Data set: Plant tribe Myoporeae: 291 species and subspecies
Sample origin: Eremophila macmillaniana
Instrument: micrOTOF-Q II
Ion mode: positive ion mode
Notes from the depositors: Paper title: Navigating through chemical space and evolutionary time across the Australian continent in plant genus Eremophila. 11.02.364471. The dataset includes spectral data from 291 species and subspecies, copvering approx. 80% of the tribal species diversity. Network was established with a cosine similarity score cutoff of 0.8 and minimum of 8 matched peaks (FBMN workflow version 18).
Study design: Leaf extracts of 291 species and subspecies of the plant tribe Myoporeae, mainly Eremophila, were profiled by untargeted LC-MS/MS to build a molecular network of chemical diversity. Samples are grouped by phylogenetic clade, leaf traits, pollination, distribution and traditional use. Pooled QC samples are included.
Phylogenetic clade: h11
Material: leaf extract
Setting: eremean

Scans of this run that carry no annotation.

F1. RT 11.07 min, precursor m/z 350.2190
strong (>30%): 255.175 273.182 287.200
medium (5-30%): 95.047 163.078 199.148 269.189 289.215 303.196 315.193

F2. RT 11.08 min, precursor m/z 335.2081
strong (>30%): 289.215
medium (5-30%): 219.138 271.206 290.218 317.209
weak (<5%): 147.079 173.129 201.127 215.144 272.207

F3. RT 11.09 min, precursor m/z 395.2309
strong (>30%): 107.049 147.082 165.090
medium (5-30%): 149.092 231.187 249.182 271.199 289.221 299.205 317.208

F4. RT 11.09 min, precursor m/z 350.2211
strong (>30%): 255.174 269.189 273.184 274.191 287.201 315.192 333.203
medium (5-30%): 163.077 245.189 257.152

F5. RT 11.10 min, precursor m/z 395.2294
strong (>30%): 107.049 147.080 165.090
medium (5-30%): 71.050 95.087 108.054 271.204 289.212 299.199 317.210

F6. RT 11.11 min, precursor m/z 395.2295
strong (>30%): 107.049 147.080 165.091
medium (5-30%): 71.049 108.053 271.203 289.215 299.201 317.209 335.222

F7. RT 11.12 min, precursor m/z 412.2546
strong (>30%): 107.049 147.081 165.091
medium (5-30%): 71.050 166.093 271.203 289.216 299.198 317.211 335.220

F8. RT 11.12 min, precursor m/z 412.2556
strong (>30%): 107.049 147.080 165.091
medium (5-30%): 71.049 166.093 271.206 289.215 299.200 317.210 335.219

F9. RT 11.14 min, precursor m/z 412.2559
strong (>30%): 107.048 147.080 165.091
medium (5-30%): 71.049 166.094 289.216 299.199 317.210 318.216 335.219

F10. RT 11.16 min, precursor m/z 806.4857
strong (>30%): 395.244
medium (5-30%): 396.245 397.245 412.275 413.270
weak (<5%): 165.088 335.223 377.246 413.342

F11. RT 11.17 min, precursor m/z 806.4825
strong (>30%): 395.242
medium (5-30%): 165.088 395.361 396.244 412.268
weak (<5%): 317.217 335.222 377.225 397.250 413.266

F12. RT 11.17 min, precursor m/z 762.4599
strong (>30%): 368.244 369.247 395.242 396.243
medium (5-30%): 333.200 335.220 351.212 353.196 397.236 412.256

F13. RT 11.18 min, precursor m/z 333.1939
strong (>30%): 95.087 147.080 159.115 165.087 271.206 273.186 287.200 289.216
medium (5-30%): 173.131 297.184

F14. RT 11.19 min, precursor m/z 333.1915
strong (>30%): 95.086 147.084 165.090 219.138 255.173 259.165 273.186 287.200 289.215 315.199

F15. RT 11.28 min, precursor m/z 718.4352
strong (>30%): 333.206 351.217 368.243 369.246
medium (5-30%): 305.209 317.214 319.196 334.202 352.218 370.251

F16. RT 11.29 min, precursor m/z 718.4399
strong (>30%): 333.205 351.218 368.241
medium (5-30%): 287.215 305.210 334.203 334.251 335.215 352.224 369.247

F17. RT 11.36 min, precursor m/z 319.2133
strong (>30%): 149.096
medium (5-30%): 91.054 95.085 107.085 119.083 121.101 145.098 189.123 199.151 217.155

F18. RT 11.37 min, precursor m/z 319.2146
strong (>30%): 149.097
medium (5-30%): 105.067 123.114 133.104 150.104 151.073 177.122 189.164 217.159 303.229

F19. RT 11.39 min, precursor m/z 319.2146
strong (>30%): 149.096
medium (5-30%): 81.069 131.084 147.080 150.099 151.110 175.109 217.157 287.206 303.224

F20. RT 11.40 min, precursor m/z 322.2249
strong (>30%): 95.050 177.125 287.202
medium (5-30%): 99.043 161.130 227.179 229.156 245.187 269.193 288.203

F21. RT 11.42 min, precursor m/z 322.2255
strong (>30%): 95.048 177.128 287.200
medium (5-30%): 99.044 187.144 229.158 245.191 247.167 269.187 288.203

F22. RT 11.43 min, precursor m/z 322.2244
strong (>30%): 95.050 177.128 287.200
medium (5-30%): 99.044 229.158 245.189 247.169 269.191 288.205 305.212

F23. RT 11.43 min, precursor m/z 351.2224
strong (>30%): 229.159 247.170 287.200 305.212
medium (5-30%): 135.081 219.175 245.191 248.170 263.202 333.207

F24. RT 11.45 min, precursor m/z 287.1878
strong (>30%): 95.051 107.084 119.082 121.062 145.100 147.079 187.148 205.121 229.151 245.187

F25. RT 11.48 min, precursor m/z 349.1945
strong (>30%): 247.170 305.212
medium (5-30%): 201.163 219.172 229.158 263.200 285.188 287.201 315.195 333.204

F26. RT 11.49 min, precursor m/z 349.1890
strong (>30%): 247.167 305.211
medium (5-30%): 219.176 229.159 245.189 263.202 285.183 287.201 315.195 333.206

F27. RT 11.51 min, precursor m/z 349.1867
strong (>30%): 247.170 305.209
medium (5-30%): 219.175 229.159 245.189 263.202 285.182 287.202 315.193 333.203

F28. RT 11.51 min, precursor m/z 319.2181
strong (>30%): 95.048 131.086 147.080 149.097 177.128 273.222 287.199
medium (5-30%): 119.085 133.102 245.189

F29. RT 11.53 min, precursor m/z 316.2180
strong (>30%): 146.096
medium (5-30%): 69.068 129.069 144.079 145.093 149.095 160.111 171.115 231.168 273.223

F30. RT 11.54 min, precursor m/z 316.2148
strong (>30%): 145.089 146.098
medium (5-30%): 107.085 119.089 131.080 147.102 149.095 172.111 231.158 231.195
